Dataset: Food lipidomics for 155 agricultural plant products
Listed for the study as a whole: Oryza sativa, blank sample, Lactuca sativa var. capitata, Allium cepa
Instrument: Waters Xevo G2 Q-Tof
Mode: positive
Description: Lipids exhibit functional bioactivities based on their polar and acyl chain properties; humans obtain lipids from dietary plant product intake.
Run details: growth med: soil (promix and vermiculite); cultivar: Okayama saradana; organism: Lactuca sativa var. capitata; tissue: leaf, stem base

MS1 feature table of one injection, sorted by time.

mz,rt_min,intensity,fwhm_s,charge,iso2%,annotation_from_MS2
144.9822,0.12,1.6e3,6,-,-,
155.1547,0.27,8.0e3,4,1,-,
104.1071,0.27,2.2e3,2,-,-,
259.0212,0.29,2.0e3,3,-,-,
335.1094,0.29,1.6e3,3,-,-,
291.0477,0.30,4.8e3,3,-,-,
381.0808,0.31,2.0e3,2,-,-,
415.1732,0.31,1.7e3,2,-,-,
202.1228,0.33,4.9e3,4,-,-,
197.1181,0.33,2.0e3,3,1,-,
611.1821,0.33,1.8e3,4,-,-,
165.1035,0.33,1.7e3,4,-,-,
203.1229,0.33,3.2e3,4,-,-,
225.1481,0.35,2.0e3,6,-,-,
590.2589,0.35,1.6e3,7,-,-,
171.1499,0.36,7.7e3,5,-,-,
241.0859,0.37,2.0e3,4,-,-,
199.1340,0.45,2.1e3,7,-,-,
199.1805,0.46,5.4e3,7,-,-,
181.1229,0.46,2.5e3,7,1,-,
225.1966,0.65,7.2e3,8,-,-,
213.1517,0.67,2.0e3,3,-,-,
213.1487,0.72,1.8e3,6,-,-,
299.0912,0.78,2.4e4,8,1,4,
267.1856,0.78,3.9e3,7,-,-,
227.1645,0.89,4.9e3,7,-,-,
293.2111,0.90,1.8e3,6,-,-,
181.1223,0.91,2.6e3,7,-,-,
599.4146,1.07,1.8e3,2,-,-,
599.4098,1.14,2.9e3,8,-,-,
299.2215,1.24,2.8e3,9,-,-,
316.2826,1.25,2.6e3,7,-,-,
279.1590,1.29,1.3e4,6,1,-,
205.0858,1.29,8.6e3,6,-,-,
149.0232,1.30,3.9e4,6,1,1,
209.0810,1.30,4.9e3,6,-,-,
191.0691,1.30,2.4e3,4,-,-,
265.1431,1.31,2.5e3,7,-,-,
167.0331,1.31,2.0e3,6,-,-,
281.1644,1.34,3.4e3,7,1,-,
313.2349,1.38,1.7e3,4,-,-,
518.3239,1.38,2.5e3,7,1,-,
999.5518,1.38,1.7e3,6,-,-,
999.8048,1.40,2.2e3,4,-,-,
1000.0602,1.41,1.8e3,3,-,-,
313.2375,1.43,3.0e3,7,1,-,
537.3051,1.50,3.2e3,4,-,-,
318.3005,1.50,6.4e3,5,1,-,
409.2736,1.50,6.2e3,5,-,-,
354.2744,1.50,1.8e3,2,-,-,
497.3097,1.51,2.3e3,4,1,6,
410.2777,1.51,2.0e3,4,-,-,
996.0597,1.55,2.1e3,5,-,-,
995.8077,1.56,2.6e3,3,1,-,
995.5597,1.56,2.0e3,4,1,-,
601.4256,1.56,1.6e3,2,-,-,
583.4146,1.58,9.4e3,8,-,-,
532.3482,1.58,4.3e3,5,1,-,
353.2684,1.60,8.4e3,5,-,-,
537.3050,1.60,4.1e3,5,1,-,
584.4181,1.60,4.5e3,7,-,-,
521.3470,1.60,2.1e3,5,-,-,
601.4149,1.62,1.7e3,1,-,-,
403.2323,1.64,2.7e3,4,1,-,
329.1597,1.66,2.0e3,4,1,-,
409.2745,1.70,2.2e3,4,1,-,
228.2322,1.70,8.8e3,4,1,-,
520.3400,1.71,1.1e4,6,1,7,LPC 18:2; C26H50NO7P [M+H]+
618.4298,1.71,2.5e3,4,-,-,
601.4224,1.73,2.0e3,3,-,-,
619.4343,1.73,1.7e3,4,1,-,
478.2964,1.74,2.3e3,5,1,-,
583.3510,1.74,2.2e3,5,-,-,
273.2055,1.75,4.1e3,4,1,-,
290.2326,1.76,1.4e4,4,1,5,
273.2076,1.76,3.8e3,6,1,-,
183.1750,1.76,2.0e3,7,-,-,
295.1883,1.76,2.0e3,6,-,-,
658.3753,1.76,1.6e3,4,1,12,
201.1847,1.77,5.4e3,4,1,-,
291.2398,1.77,1.8e3,5,-,-,
504.3230,1.80,2.1e4,4,1,-,
487.2974,1.80,1.1e4,5,1,4,
545.3528,1.80,2.9e3,4,-,-,
546.3622,1.81,2.0e3,4,-,-,
228.2320,1.83,3.3e3,3,-,-,
995.8063,1.84,2.0e4,4,1,-,
995.5558,1.84,1.7e4,4,2,-,
996.3074,1.84,1.1e4,4,1,-,
995.3052,1.84,8.8e3,3,-,-,
1326.7424,1.84,3.2e3,4,3,-,
999.3010,1.86,1.7e3,3,2,-,
320.1998,1.87,1.8e3,6,-,-,
497.3425,1.89,2.4e3,5,-,-,
618.4280,1.90,2.4e3,4,-,-,
496.3387,1.91,9.4e3,4,-,-,
991.8088,1.95,2.7e4,4,1,-,
991.5584,1.95,2.1e4,4,2,-,
992.3077,1.95,1.5e4,4,-,-,
991.3088,1.95,1.1e4,3,-,-,
1321.4138,1.95,5.1e3,3,3,-,
995.3045,1.97,2.4e3,5,-,-,
384.3110,1.97,1.7e3,5,-,-,
393.2784,1.97,1.6e3,5,-,-,
353.2680,1.99,9.6e3,5,-,-,
375.2622,1.99,5.6e3,6,-,-,
261.2218,1.99,3.2e3,5,-,-,
370.2965,2.00,2.1e3,5,1,-,
522.3560,2.02,2.3e3,3,1,-,
619.4355,2.03,1.7e4,5,1,8,
618.4293,2.04,1.1e4,5,-,-,
304.2485,2.04,3.0e3,3,1,-,
201.1857,2.04,1.7e3,3,-,-,
686.4448,2.06,1.9e3,4,-,-,
686.4547,2.07,2.3e3,2,-,-,
602.4281,2.07,1.7e3,2,-,-,
336.3271,2.08,1.9e3,3,-,-,
259.2032,2.08,1.6e3,3,-,-,
285.2251,2.11,1.5e3,6,-,-,
602.4288,2.14,2.0e3,3,-,-,
383.3158,2.16,9.6e3,4,1,-,
620.4347,2.16,2.6e3,4,1,-,
512.3375,2.16,1.7e3,4,1,-,
352.3204,2.16,1.7e3,3,-,-,
566.3828,2.17,1.2e5,4,1,7,
704.4827,2.23,2.1e3,5,-,-,
282.2788,2.25,9.1e3,4,-,-,
704.4934,2.25,1.5e3,7,1,-,
315.2525,2.27,3.6e4,4,1,3,
263.2371,2.27,1.2e4,4,1,-,
355.2838,2.27,1.1e4,4,1,-,
377.2669,2.27,7.2e3,4,1,-,
337.2742,2.27,5.5e3,6,1,-,
245.2264,2.27,3.9e3,4,-,-,
259.1915,2.27,3.2e3,4,-,-,
372.3114,2.27,3.0e3,5,-,-,
301.2359,2.27,2.7e3,5,-,-,
662.4432,2.27,2.2e3,4,-,-,
241.1794,2.30,2.3e3,5,-,-,
814.5206,2.30,2.3e3,5,-,-,
1155.3305,2.31,8.4e3,4,-,-,
1155.6663,2.31,6.0e3,4,-,-,
1154.6620,2.31,3.4e3,2,-,-,
800.5096,2.31,2.6e3,5,-,-,
731.4375,2.32,2.6e3,4,-,-,
726.4807,2.33,5.4e3,3,1,9,
772.4791,2.33,3.2e3,4,1,-,
702.4715,2.35,3.2e3,5,1,-,
256.2635,2.36,9.8e3,4,1,-,
826.5237,2.40,2.0e3,5,-,-,
660.4301,2.40,1.9e3,7,1,-,
566.4094,2.41,2.2e3,4,-,-,
784.4802,2.43,4.6e3,5,-,-,
638.4490,2.47,2.5e3,4,-,-,
1150.3368,2.49,1.1e4,4,1,-,
1149.3322,2.49,8.0e3,4,3,-,
1150.6665,2.49,7.5e3,6,-,-,
1151.0032,2.49,3.0e3,4,-,-,
748.4776,2.51,3.4e3,4,-,-,
601.4241,2.55,1.6e5,8,1,10,C40H57O4+
600.4174,2.55,5.9e4,15,-,-,
583.4151,2.55,5.0e4,8,1,10,
565.4044,2.55,1.7e4,9,1,12,
181.1224,2.55,4.9e3,8,1,-,
840.5365,2.55,1.7e3,9,1,-,
167.1068,2.55,1.7e3,6,-,-,
599.4099,2.57,5.9e3,8,-,-,
636.4243,2.57,2.8e3,6,1,-,
617.4160,2.57,2.2e3,6,-,-,
678.4703,2.57,1.7e3,8,1,-,
357.3017,2.59,2.1e3,5,-,-,
828.5381,2.61,7.1e3,7,1,-,
1077.2316,2.61,2.8e3,5,1,-,
1077.5690,2.61,2.4e3,5,-,-,
786.4926,2.62,1.5e4,4,1,-,
1077.8949,2.62,1.6e3,4,-,-,
282.2219,2.64,1.9e4,4,-,-,
601.4237,2.70,3.5e5,5,1,10,C40H57O4+
491.3515,2.70,2.9e3,3,1,-,
1072.5673,2.70,2.6e3,3,-,-,
986.6024,2.71,2.4e3,9,1,17,
221.1531,2.71,1.8e3,5,-,-,
1071.5720,2.71,1.6e3,6,3,-,
1072.9003,2.71,1.5e3,5,-,-,
804.5406,2.76,3.9e3,6,1,-,
800.5108,2.77,3.1e3,6,1,21,
842.5575,2.77,2.2e3,8,1,21,
284.2937,2.80,2.2e4,4,1,-,
762.4884,2.80,1.6e4,5,1,10,
1072.2321,2.83,3.8e3,8,-,-,
311.2355,2.83,2.1e3,4,-,-,
1071.5651,2.84,3.1e3,3,3,-,
788.5113,2.84,1.6e3,5,-,-,
970.6172,2.88,2.4e3,6,-,-,
1066.2338,2.92,4.8e3,4,3,-,
824.5522,2.94,1.4e4,5,1,16,
776.5073,2.94,6.5e3,5,1,11,
611.4654,2.96,6.6e3,5,1,-,
773.5228,2.96,6.4e3,5,-,-,
806.5398,2.96,5.5e3,9,1,-,
809.5614,2.96,3.0e3,4,-,-,
789.5137,2.96,2.8e3,5,-,-,
813.5147,2.97,3.3e3,5,-,-,
627.4632,2.97,1.7e3,6,-,-,
341.3418,2.98,1.8e3,3,1,-,
584.4200,3.06,1.3e4,9,-,-,
603.4316,3.06,7.9e3,8,1,-,
585.4279,3.08,3.1e4,8,1,8,
809.5527,3.08,5.6e3,4,-,-,
434.8047,3.08,2.6e3,8,2,-,
391.2833,3.11,3.6e4,7,1,4,
149.0232,3.11,1.1e4,7,1,-,
167.0319,3.11,6.4e3,11,-,-,
279.1586,3.11,5.4e3,6,1,-,
181.1221,3.11,1.8e3,16,1,-,
167.0343,3.13,6.0e3,9,-,-,
814.5589,3.13,1.9e3,15,-,-,
209.0816,3.13,1.8e3,8,-,-,
371.3131,3.16,2.5e3,7,-,-,
798.5737,3.16,2.2e3,8,1,-,
808.5536,3.17,1.5e4,12,1,-,
395.3656,3.17,8.1e3,5,-,-,
592.4576,3.17,6.0e3,5,-,-,
424.7930,3.17,1.6e3,6,2,-,
826.5899,3.19,4.8e3,7,1,-,
806.5294,3.19,4.4e3,10,-,-,
565.4033,3.19,2.2e3,7,1,-,
403.7706,3.19,1.7e3,4,-,-,
856.5238,3.21,1.9e5,4,1,21,
842.5555,3.21,2.6e3,10,1,-,
848.5897,3.21,1.9e3,11,-,-,
796.5478,3.21,1.8e3,10,-,-,
784.5479,3.23,2.0e4,5,1,13,
339.2677,3.23,2.3e3,5,2,-,
779.5214,3.24,4.5e3,6,-,-,
927.5880,3.24,2.0e3,7,-,-,
580.4565,3.27,8.0e3,4,-,-,
384.3706,3.27,3.6e3,4,-,-,
774.5577,3.28,3.2e3,8,-,-,
592.4563,3.30,1.7e4,4,1,-,
395.3668,3.30,1.7e4,4,1,-,
832.5234,3.30,9.6e3,4,1,-,
255.2109,3.30,3.3e3,4,-,-,
738.5074,3.32,1.1e4,5,1,11,C41H72NO8P [M+H]+
700.4946,3.32,2.9e3,10,1,-,
772.5478,3.32,1.7e3,20,-,-,
338.3411,3.34,5.1e4,7,1,-,
840.5457,3.34,2.7e3,10,1,-,
818.5631,3.34,1.7e3,14,-,-,
850.5963,3.35,8.4e3,7,1,15,
425.7992,3.35,4.2e3,6,2,-,
577.4466,3.35,1.9e3,7,-,-,
1116.6734,3.35,1.7e3,5,-,-,
858.5385,3.36,9.5e4,6,1,20,
338.3400,3.36,2.3e4,10,-,-,
808.5472,3.36,1.1e4,7,1,-,
404.7751,3.36,3.9e3,8,2,-,
810.5666,3.36,3.6e3,9,-,-,
334.2669,3.36,2.6e3,8,2,-,
785.5427,3.36,2.3e3,14,-,-,
820.5248,3.36,2.3e3,6,-,-,
818.5482,3.36,1.8e3,14,-,-,
798.5587,3.36,1.8e3,11,-,-,
397.3813,3.40,4.6e4,5,-,-,
594.4713,3.40,3.2e4,7,1,5,
755.5199,3.40,5.6e3,7,-,-,
369.3722,3.40,4.4e3,10,-,-,
419.3126,3.43,2.3e3,13,-,-,
551.4232,3.46,3.2e5,10,1,9,
568.4260,3.46,4.8e4,8,-,-,
569.4309,3.46,4.0e4,8,1,-,
953.5635,3.46,2.4e4,10,-,-,
567.4177,3.46,1.4e4,10,-,-,
549.4095,3.46,1.3e4,9,1,-,
399.3449,3.46,1.3e4,6,1,-,
613.4202,3.46,9.9e3,6,1,-,
345.2565,3.46,5.1e3,8,1,-,
627.4684,3.46,2.6e3,12,-,-,
391.2809,3.46,2.6e3,10,-,-,
834.5389,3.50,1.1e5,6,1,-,
740.5214,3.50,1.3e4,6,1,-,
533.4137,3.50,1.3e4,8,1,-,
725.4927,3.50,1.3e4,6,-,-,
784.5485,3.50,5.9e3,8,-,-,
775.5361,3.53,1.3e4,10,-,-,
335.2571,3.53,2.8e3,11,-,-,
833.5162,3.53,2.0e3,8,-,-,
752.5189,3.53,1.9e3,15,1,-,
760.5126,3.57,1.3e5,8,-,-,
743.4868,3.57,7.4e4,8,1,-,
572.4758,3.57,3.4e4,11,-,-,
860.5517,3.57,1.7e4,11,-,-,
801.5384,3.57,6.1e3,6,-,-,
326.3488,3.57,4.2e3,10,-,-,
445.3676,3.57,2.0e3,10,-,-,
778.5381,3.60,3.9e5,6,1,-,C44H76NO8P [M+H]+
931.6193,3.60,1.9e4,6,-,-,
1523.0396,3.60,1.2e4,6,-,-,
1525.0397,3.60,4.5e3,13,-,-,
762.5275,3.64,1.3e5,13,1,-,PG 34:3; C40H73O10P [M+NH4]+
573.4875,3.64,9.0e4,13,1,-,
737.4969,3.64,1.6e4,8,-,-,
597.4896,3.64,1.1e4,17,-,-,
1491.0072,3.64,7.5e3,9,-,-,
1507.0266,3.64,5.8e3,15,-,-,
1489.0225,3.64,5.3e3,13,-,-,
782.5362,3.64,1.6e3,10,-,-,
727.5101,3.67,4.6e4,9,-,-,
767.5412,3.67,1.1e4,11,-,-,
766.5463,3.67,1.0e4,13,-,-,
533.4150,3.67,9.2e3,9,-,-,
598.4915,3.67,8.8e3,9,-,-,
1435.9977,3.67,5.6e3,6,1,-,
730.5257,3.67,1.7e3,9,-,-,
745.5014,3.71,7.3e4,11,1,-,C40H73O10P [M+H]+
852.5601,3.71,5.0e4,9,-,-,
835.5342,3.71,4.4e4,11,-,-,
754.5377,3.71,3.3e4,9,1,-,
700.4920,3.71,3.0e4,9,1,-,
553.4328,3.71,1.1e4,9,-,-,
741.5236,3.71,5.2e3,13,-,-,
1463.0152,3.71,3.0e3,15,-,-,
1461.0061,3.71,1.6e3,15,-,-,
1475.0390,3.75,1.8e3,17,-,-,
792.5600,3.78,2.3e6,9,1,14,
1567.0861,3.78,2.0e5,11,1,52,
775.5341,3.78,2.9e4,9,1,15,
335.2587,3.78,2.6e4,9,1,-,
1539.0673,3.78,2.0e4,6,1,-,
1556.0777,3.78,1.4e4,11,1,-,
596.4768,3.78,7.6e3,13,-,-,
758.5279,3.78,5.6e3,11,-,-,
337.2743,3.78,5.3e3,13,-,-,
333.2445,3.78,5.1e3,11,-,-,
1527.0815,3.78,2.2e3,13,-,-,
780.5519,3.82,4.9e5,11,1,-,C44H78NO8P [M+H]+
764.5417,3.82,7.5e4,9,1,-,
575.5025,3.82,6.3e4,13,1,-,
739.5097,3.82,5.3e4,11,1,-,
747.5164,3.82,4.7e4,6,1,12,
1465.0263,3.82,1.6e4,11,1,-,
783.5626,3.82,1.5e4,9,-,-,
1477.0284,3.82,1.2e4,9,1,-,
1528.0610,3.82,8.8e3,11,1,-,
1504.0488,3.82,7.9e3,13,-,-,
862.5719,3.82,6.6e3,9,1,-,
932.6291,3.86,5.1e5,6,1,-,
728.5212,3.86,7.3e4,13,1,-,
702.5063,3.86,3.3e4,11,1,11,
1491.0436,3.86,2.8e4,6,1,37,
549.4883,3.86,2.2e4,6,-,-,
599.5043,3.86,1.4e4,11,1,-,
711.4940,3.86,1.4e4,18,1,10,
721.5003,3.86,9.5e3,6,-,-,
685.4817,3.86,6.3e3,8,-,-,
1450.0109,3.86,5.1e3,13,1,13,
1458.9969,3.86,2.2e3,20,-,-,
1502.0434,3.86,2.0e3,17,-,-,
958.6451,3.89,1.0e5,7,1,-,
769.5624,3.89,3.6e4,9,-,-,
554.5151,3.89,1.9e4,7,-,-,
718.5704,3.89,1.5e4,9,-,-,
429.3740,3.89,8.5e3,9,-,-,
762.5455,3.89,6.3e3,7,-,-,
1439.0392,3.89,2.0e3,11,-,-,
1467.0417,3.92,1.3e4,13,1,-,
1441.0274,3.92,8.6e3,13,1,-,
808.5549,3.92,4.2e3,11,1,-,
806.5659,3.92,4.1e3,9,-,-,
756.5516,3.97,7.5e5,9,1,12,C42H78NO8P [M+H]+
794.5758,3.97,5.3e5,7,1,16,
714.5059,3.97,1.1e5,7,-,-,PE 34:3; C39H72NO8P [M+H]+
615.4970,3.97,7.3e4,9,-,-,
1538.1122,3.97,2.4e4,7,1,-,
1533.0960,3.97,8.5e3,7,1,-,
1561.1182,3.97,6.9e3,9,1,-,
782.5678,4.00,1.2e6,9,1,13,
704.5219,4.00,9.2e4,8,1,10,
1469.0590,4.00,5.5e4,11,1,48,
744.5532,4.00,2.2e4,11,1,-,
687.4949,4.00,2.2e4,8,1,7,
1522.0858,4.00,1.9e4,6,-,-,
1496.0730,4.00,1.6e4,11,1,-,
1481.0540,4.00,1.5e4,9,1,28,
1443.0427,4.00,1.5e4,11,1,37,
1480.0518,4.00,9.3e3,9,-,-,
1454.0292,4.00,7.9e3,11,1,-,
786.5780,4.00,6.7e3,11,-,-,
1525.0912,4.00,3.0e3,9,-,-,
1520.0805,4.00,2.7e3,15,-,-,
1464.0390,4.00,2.5e3,9,-,-,
1430.0194,4.00,2.1e3,6,-,-,
783.4097,4.00,1.9e3,11,-,-,
740.5214,4.04,2.1e5,13,-,-,PE 36:4; C41H74NO8P [M+H]+
577.5181,4.04,3.0e4,8,1,-,
742.5288,4.04,2.7e4,8,-,-,
766.5575,4.04,2.7e4,13,-,-,
1428.0232,4.04,9.3e3,6,-,-,
750.5373,4.04,6.2e3,6,-,-,
934.6454,4.07,2.3e5,13,1,-,
